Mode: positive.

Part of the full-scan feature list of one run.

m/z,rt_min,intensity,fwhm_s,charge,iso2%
574.530,15.84,4.7e1,24,-,-
485.345,15.84,4.4e1,5,-,-
591.565,15.84,3.9e1,32,-,-
397.209,15.84,3.7e1,5,-,-
551.543,15.84,3.5e1,4,-,-
652.673,15.84,3.2e1,3,-,-
561.511,15.84,2.4e1,9,-,-
532.491,15.84,2.2e1,7,-,-
158.964,15.84,2.0e1,11,-,-
443.333,15.84,1.9e1,7,-,-
536.520,15.85,5.6e1,13,-,-
596.615,15.85,5.6e1,8,1,-
529.372,15.85,5.1e1,7,-,-
579.564,15.85,4.2e1,18,-,-
676.676,15.85,3.4e1,4,-,-
644.605,15.85,3.3e1,8,-,-
670.631,15.85,3.0e1,4,-,-
102.128,15.85,1.9e1,30,-,-
521.484,15.85,1.7e1,9,-,-
468.452,15.85,1.6e1,9,-,-
508.268,15.85,1.6e1,6,-,-
681.617,15.85,1.4e1,4,-,-
129.992,15.85,1.2e1,10,-,-
664.672,15.86,4.3e1,8,-,-
553.553,15.86,3.3e1,9,-,-
595.598,15.86,3.2e1,4,-,-
496.492,15.86,3.1e1,10,-,-
549.524,15.86,2.5e1,5,-,-
544.496,15.86,2.0e1,9,-,-
673.639,15.86,1.8e1,5,-,-
553.545,15.86,4.3e1,8,-,-
652.661,15.86,4.1e1,7,-,-
714.682,15.86,2.9e1,20,-,-
637.654,15.86,2.7e1,5,-,-
677.694,15.86,2.4e1,5,-,-
615.563,15.86,2.3e1,11,-,-
632.611,15.87,4.5e1,5,-,-
658.625,15.87,3.6e1,8,-,-
413.273,15.87,3.5e1,4,-,-
640.568,15.87,2.1e1,5,-,-
518.461,15.87,1.9e1,4,-,-
691.698,15.87,1.7e1,3,-,-
562.528,15.88,5.6e1,13,1,-
603.563,15.88,4.1e1,9,-,-
649.645,15.88,3.2e1,7,-,-
758.562,15.88,1.8e1,6,-,-
625.537,15.88,1.3e1,4,-,-
624.628,15.89,5.5e1,3,-,-
140.997,15.89,5.0e1,3,-,-
630.597,15.89,4.7e1,18,-,-
686.656,15.89,3.6e1,11,-,-
647.638,15.89,3.0e1,4,-,-
694.707,15.89,2.8e1,2,-,-
572.516,15.89,2.8e1,7,-,-
698.660,15.89,2.1e1,6,-,-
436.362,15.89,1.7e1,5,-,-
638.655,15.90,4.5e1,3,-,-
664.661,15.90,4.4e1,5,-,-
146.979,15.90,2.8e1,5,-,-
583.605,15.90,2.5e1,7,-,-
504.451,15.90,2.0e1,4,-,-
442.310,15.90,2.0e1,3,-,-
443.326,15.90,1.6e1,4,-,-
704.690,15.91,3.5e1,4,-,-
498.501,15.91,2.7e1,14,-,-
682.633,15.91,2.3e1,13,-,-
623.630,15.91,4.4e1,7,-,-
644.614,15.91,4.0e1,6,-,-
508.481,15.91,3.7e1,4,-,-
628.581,15.91,3.5e1,22,-,-
667.665,15.91,2.4e1,5,-,-
165.992,15.91,1.9e1,3,-,-
559.482,15.91,1.5e1,4,-,-
646.634,15.92,5.2e1,7,-,-
619.601,15.92,3.8e1,12,-,-
635.619,15.92,3.8e1,9,-,-
670.618,15.92,2.7e1,3,-,-
471.325,15.92,2.1e1,15,-,-
138.981,15.92,1.6e1,6,-,-
695.728,15.92,1.5e1,3,-,-
583.425,15.93,5.7e1,5,-,-
584.419,15.93,4.3e1,4,-,-
630.588,15.93,3.7e1,6,-,-
637.643,15.93,3.7e1,15,-,-
581.579,15.93,3.5e1,6,-,-
113.016,15.93,3.3e1,7,-,-
618.442,15.93,2.4e1,5,-,-
665.678,15.93,2.3e1,5,-,-
457.311,15.93,2.2e1,8,-,-
634.417,15.93,1.8e1,5,-,-
600.418,15.94,5.5e1,4,-,-
601.420,15.94,5.2e1,5,-,-
678.683,15.94,4.0e1,5,-,-
614.562,15.94,3.5e1,3,-,-
625.644,15.94,2.8e1,13,-,-
419.296,15.94,2.8e1,3,-,-
273.171,15.94,2.5e1,8,-,-
661.413,15.94,2.2e1,3,-,-
613.546,15.94,2.2e1,5,-,-
506.471,15.94,2.0e1,5,-,-
511.504,15.94,1.9e1,4,-,-
619.440,15.94,1.7e1,4,-,-
715.197,15.94,1.6e1,5,-,-
101.509,15.94,1.5e1,7,-,-
304.969,15.94,1.2e1,6,-,-
632.604,15.95,5.6e1,16,-,-
397.289,15.95,5.5e1,3,-,-
526.532,15.95,4.5e1,7,-,-
140.995,15.95,3.8e1,3,-,-
702.683,15.95,2.9e1,8,-,-
539.534,15.95,2.9e1,6,-,-
551.541,15.95,2.8e1,4,-,-
427.298,15.95,2.5e1,5,-,-
568.443,15.95,1.6e1,4,-,-
162.911,15.95,1.1e1,4,-,-
588.546,15.96,4.8e1,20,1,-
413.264,15.96,3.2e1,4,-,-
656.603,15.96,2.9e1,5,1,-
642.590,15.96,2.9e1,5,-,-
549.511,15.96,2.5e1,5,-,-
494.450,15.96,2.4e1,4,-,-
932.641,15.96,2.1e1,4,1,-
728.686,15.96,2.0e1,7,-,-
701.670,15.96,1.8e1,6,-,-
165.989,15.96,1.4e1,3,-,-
644.606,15.97,4.5e1,3,-,-
624.648,15.97,4.4e1,5,-,-
609.611,15.97,4.0e1,18,-,-
621.612,15.97,4.0e1,5,-,-
182.966,15.97,3.1e1,6,-,-
539.525,15.97,2.9e1,3,-,-
146.986,15.97,2.5e1,4,-,-
927.241,15.97,2.3e1,8,-,-
705.713,15.97,2.0e1,11,-,-
103.958,15.97,1.9e1,9,-,-
284.916,15.97,1.5e1,6,-,-
538.529,15.97,5.9e1,32,-,-
593.581,15.97,4.2e1,6,-,-
577.552,15.97,4.0e1,11,-,-
595.594,15.97,3.7e1,8,-,-
537.516,15.97,2.8e1,5,-,-
556.581,15.97,2.5e1,4,-,-
643.605,15.97,2.1e1,4,-,-
529.371,15.97,1.7e1,5,-,-
510.502,15.98,3.7e1,11,-,-
182.962,15.98,3.2e1,8,-,-
586.531,15.98,3.2e1,15,-,-
617.577,15.98,3.0e1,8,-,-
528.552,15.98,2.3e1,6,-,-
158.970,15.98,1.9e1,5,-,-
170.097,15.98,1.5e1,7,-,-
676.667,15.99,5.2e1,8,-,-
639.658,15.99,2.8e1,9,-,-
611.467,15.99,2.2e1,3,-,-
464.404,15.99,2.2e1,7,-,-
693.698,15.99,1.9e1,8,-,-
430.913,15.99,1.2e1,5,-,-
573.392,15.99,1.1e1,4,-,-
562.534,16.00,5.4e1,10,-,-
938.585,16.00,4.8e1,5,1,-
631.593,16.00,2.9e1,7,-,-
597.618,16.00,2.5e1,3,-,-
677.659,16.00,2.4e1,4,-,-
692.699,16.00,2.3e1,2,-,-
158.963,16.00,2.3e1,7,-,-
932.625,16.00,1.6e1,4,-,-
671.623,16.00,1.6e1,10,-,-
105.958,16.00,1.2e1,4,-,-
660.637,16.01,5.0e1,4,-,-
690.679,16.01,3.8e1,5,-,-
704.698,16.01,3.4e1,12,-,-
649.655,16.01,2.9e1,4,-,-
102.092,16.01,2.0e1,6,-,-
487.361,16.01,1.5e1,10,-,-
576.544,16.02,5.6e1,8,-,-
619.589,16.02,3.3e1,5,-,-
690.696,16.02,3.2e1,6,-,-
520.482,16.02,2.8e1,13,-,-
471.335,16.02,2.5e1,10,-,-
507.473,16.02,1.3e1,3,-,-
595.603,16.02,4.1e1,6,-,-
507.274,16.02,3.6e1,5,-,-
589.552,16.02,3.2e1,5,-,-
182.191,16.02,1.9e1,18,-,-
435.285,16.03,4.4e1,3,-,-
451.284,16.03,3.7e1,3,-,-
181.128,16.03,3.7e1,3,-,-
381.244,16.03,2.8e1,3,-,-
598.626,16.03,1.9e1,3,-,-
654.583,16.03,1.8e1,3,-,-
616.411,16.04,5.8e1,4,-,-
602.565,16.04,5.6e1,6,-,-
383.264,16.04,5.0e1,4,-,-
665.398,16.04,3.8e1,2,-,-
623.641,16.04,3.7e1,4,-,-
226.953,16.04,3.5e1,5,-,-
565.556,16.04,3.0e1,7,-,-
639.409,16.04,2.7e1,5,-,-
316.201,16.04,2.6e1,4,-,-
632.403,16.04,2.5e1,4,-,-
398.287,16.04,1.7e1,6,-,-
521.494,16.04,1.4e1,2,-,-
607.593,16.05,4.5e1,22,-,-
510.495,16.05,3.6e1,8,-,-
672.413,16.05,2.6e1,5,-,-
484.484,16.05,2.5e1,15,-,-
315.196,16.05,2.3e1,4,-,-
684.631,16.05,2.2e1,4,-,-
518.470,16.05,1.8e1,8,-,-
313.279,16.05,1.2e1,4,-,-
724.671,16.05,1.2e1,5,-,-
142.988,16.05,1.2e1,4,-,-
624.640,16.06,5.3e1,9,-,-
674.660,16.06,4.5e1,6,-,-
579.570,16.06,4.3e1,11,-,-
631.603,16.06,3.0e1,6,-,-
643.586,16.06,2.4e1,5,-,-
601.555,16.06,2.2e1,2,-,-
406.331,16.06,1.9e1,5,-,-
707.727,16.06,1.7e1,8,-,-
486.505,16.06,1.6e1,4,-,-
550.537,16.07,5.9e1,18,-,-
293.287,16.07,4.2e1,4,-,-
146.983,16.07,3.6e1,13,-,-
549.519,16.07,2.8e1,7,-,-
265.963,16.07,2.6e1,7,-,-
527.539,16.07,1.9e1,9,-,-
678.690,16.08,4.2e1,13,1,-
569.595,16.08,2.8e1,4,-,-
532.490,16.08,2.3e1,6,-,-
612.660,16.08,2.3e1,3,-,-
640.572,16.08,2.2e1,6,-,-
573.509,16.08,2.0e1,5,-,-
634.432,16.08,1.9e1,4,-,-
124.086,16.08,1.1e1,5,-,-
512.522,16.08,3.7e1,6,-,-
485.341,16.08,3.1e1,3,-,-
645.609,16.08,3.0e1,5,-,-
661.639,16.08,2.8e1,13,-,-
186.982,16.08,2.7e1,7,-,-
546.494,16.08,2.5e1,7,-,-
575.525,16.08,2.5e1,9,-,-
223.992,16.08,1.7e1,5,-,-
245.887,16.08,1.5e1,5,-,-
616.577,16.09,5.3e1,47,-,-
642.585,16.09,4.5e1,5,-,-
567.570,16.09,4.0e1,28,-,-
496.486,16.09,3.5e1,9,-,-
551.533,16.09,3.3e1,11,-,-
563.525,16.09,2.8e1,7,-,-
546.502,16.09,2.8e1,4,-,-
628.588,16.09,2.7e1,4,-,-
215.127,16.09,2.7e1,10,-,-
643.601,16.09,2.7e1,5,-,-
583.598,16.09,2.6e1,8,-,-
597.615,16.09,2.2e1,4,-,-
567.365,16.09,1.6e1,4,-,-
901.556,16.10,5.0e1,4,-,-
688.672,16.10,3.7e1,6,-,-
226.949,16.10,3.4e1,3,-,-
698.660,16.10,2.0e1,6,-,-
304.977,16.10,1.6e1,5,-,-
756.744,16.10,1.5e1,5,-,-
610.625,16.11,5.8e1,46,-,-
553.550,16.11,4.3e1,12,-,-
633.608,16.11,3.4e1,6,-,-
229.143,16.11,2.6e1,5,-,-
482.464,16.11,2.2e1,5,-,-
528.551,16.11,2.0e1,3,-,-
543.452,16.11,1.1e1,4,-,-
536.515,16.12,5.6e1,19,-,-
811.491,16.12,5.5e1,5,-,-
540.542,16.12,4.3e1,4,-,-
534.503,16.12,4.2e1,15,-,-
487.361,16.12,1.9e1,6,-,-
650.659,16.13,5.8e1,19,-,-
441.306,16.13,4.8e1,6,-,-
563.536,16.13,3.6e1,7,-,-
560.514,16.13,3.5e1,3,-,-
485.361,16.13,2.1e1,4,-,-
443.329,16.13,1.4e1,5,-,-
655.398,16.13,1.4e1,5,-,-
581.583,16.13,4.9e1,9,-,-
646.615,16.13,4.6e1,3,-,-
570.599,16.13,3.1e1,4,-,-
509.488,16.13,1.9e1,6,-,-
105.955,16.13,1.7e1,8,-,-
660.642,16.14,4.6e1,7,-,-
649.632,16.14,3.8e1,10,-,-
686.649,16.14,3.4e1,6,-,-
631.588,16.14,2.9e1,9,-,-
541.550,16.14,2.7e1,11,-,-
656.421,16.14,2.2e1,3,-,-
647.413,16.14,1.8e1,5,-,-
530.469,16.14,1.6e1,5,-,-
742.717,16.14,1.4e1,4,-,-
139.990,16.15,5.3e1,16,-,-
633.425,16.15,4.6e1,6,-,-
383.271,16.15,4.4e1,6,-,-
585.442,16.15,2.9e1,5,-,-
677.680,16.15,2.7e1,9,-,-
720.734,16.15,2.5e1,3,-,-
141.982,16.15,2.2e1,6,-,-
657.611,16.15,2.2e1,6,-,-
598.635,16.15,2.0e1,4,-,-
728.713,16.15,2.0e1,9,-,-
821.532,16.15,1.4e1,7,-,-
928.250,16.15,1.3e1,4,-,-
621.607,16.16,4.7e1,7,-,-
526.529,16.16,4.3e1,11,-,-
633.410,16.16,3.6e1,4,-,-
512.513,16.16,3.3e1,3,-,-
584.605,16.16,3.2e1,3,-,-
542.566,16.16,2.2e1,7,-,-
523.504,16.16,2.1e1,15,-,-
673.427,16.16,1.7e1,5,-,-
603.412,16.16,1.7e1,4,-,-
217.105,16.16,1.6e1,6,-,-
362.919,16.16,1.4e1,10,-,-
685.652,16.16,1.3e1,4,-,-
540.549,16.17,5.3e1,2,-,-
676.665,16.17,5.1e1,7,-,-
574.529,16.17,4.2e1,14,-,-
591.559,16.17,3.7e1,7,-,-
666.685,16.17,3.5e1,8,-,-
602.429,16.17,3.3e1,3,-,-
616.400,16.17,2.8e1,4,-,-
521.478,16.17,1.8e1,5,-,-
527.525,16.17,1.5e1,4,-,-
499.504,16.17,1.2e1,4,-,-
674.648,16.18,4.3e1,7,-,-
659.617,16.18,3.2e1,8,-,-
577.544,16.18,3.1e1,7,-,-
615.558,16.18,3.0e1,10,-,-
129.987,16.18,2.6e1,9,-,-
718.719,16.18,2.5e1,17,1,-
561.519,16.18,2.3e1,7,-,-
186.980,16.18,1.6e1,5,-,-
170.099,16.18,1.2e1,9,-,-
602.569,16.18,4.6e1,9,-,-
678.679,16.18,4.4e1,5,1,-
575.536,16.18,3.1e1,4,-,-
673.647,16.18,2.6e1,8,-,-
696.661,16.18,2.4e1,8,-,-
598.525,16.18,2.2e1,4,-,-
682.601,16.18,2.1e1,3,-,-
937.589,16.18,1.9e1,6,-,-
492.448,16.18,1.9e1,4,-,-
186.151,16.18,1.7e1,7,-,-
744.741,16.18,1.6e1,3,-,-
573.401,16.18,1.1e1,3,-,-
644.613,16.19,4.8e1,15,-,-
548.519,16.19,4.5e1,22,-,-
658.617,16.19,4.2e1,5,-,-
692.711,16.19,3.8e1,6,-,-
546.496,16.19,3.3e1,10,-,-
675.653,16.19,3.1e1,13,-,-
525.526,16.19,2.1e1,8,-,-
731.722,16.19,1.8e1,6,-,-
223.990,16.19,1.7e1,7,-,-
732.732,16.20,2.7e1,14,1,-
639.657,16.20,2.5e1,4,-,-
145.957,16.20,2.1e1,12,-,-
698.662,16.20,2.1e1,3,-,-
301.151,16.20,2.0e1,4,-,-
506.460,16.20,1.8e1,5,-,-
572.522,16.21,3.2e1,5,-,-
670.621,16.21,3.2e1,5,-,-
112.085,16.21,2.1e1,4,-,-
250.177,16.21,2.1e1,4,-,-
685.635,16.21,1.8e1,4,-,-
756.729,16.21,1.3e1,5,-,-
422.376,16.21,1.3e1,4,-,-
622.633,16.22,5.7e1,5,-,-
582.597,16.22,5.7e1,8,-,-
674.662,16.22,4.5e1,7,-,-
603.563,16.22,3.4e1,7,-,-
633.614,16.22,3.4e1,6,-,-
654.585,16.22,3.3e1,4,-,-
563.527,16.22,2.9e1,7,-,-
430.916,16.22,2.1e1,10,-,-
507.272,16.22,1.5e1,8,-,-
655.686,16.22,1.3e1,3,-,-
557.479,16.22,1.3e1,4,-,-
136.028,16.22,1.3e1,4,-,-
619.588,16.23,3.9e1,5,-,-
526.539,16.23,3.4e1,4,-,-
553.556,16.23,3.3e1,4,-,-
665.657,16.23,3.1e1,3,-,-
640.689,16.23,2.4e1,2,-,-
103.959,16.23,2.3e1,15,-,-
290.209,16.23,2.2e1,3,-,-
710.683,16.23,1.8e1,5,-,-
715.190,16.23,1.4e1,7,-,-
102.082,16.23,1.4e1,3,-,-
609.620,16.24,4.0e1,4,-,-
581.589,16.24,3.6e1,8,-,-
146.980,16.24,3.4e1,2,-,-
631.595,16.24,3.1e1,14,-,-
618.418,16.24,3.0e1,5,-,-
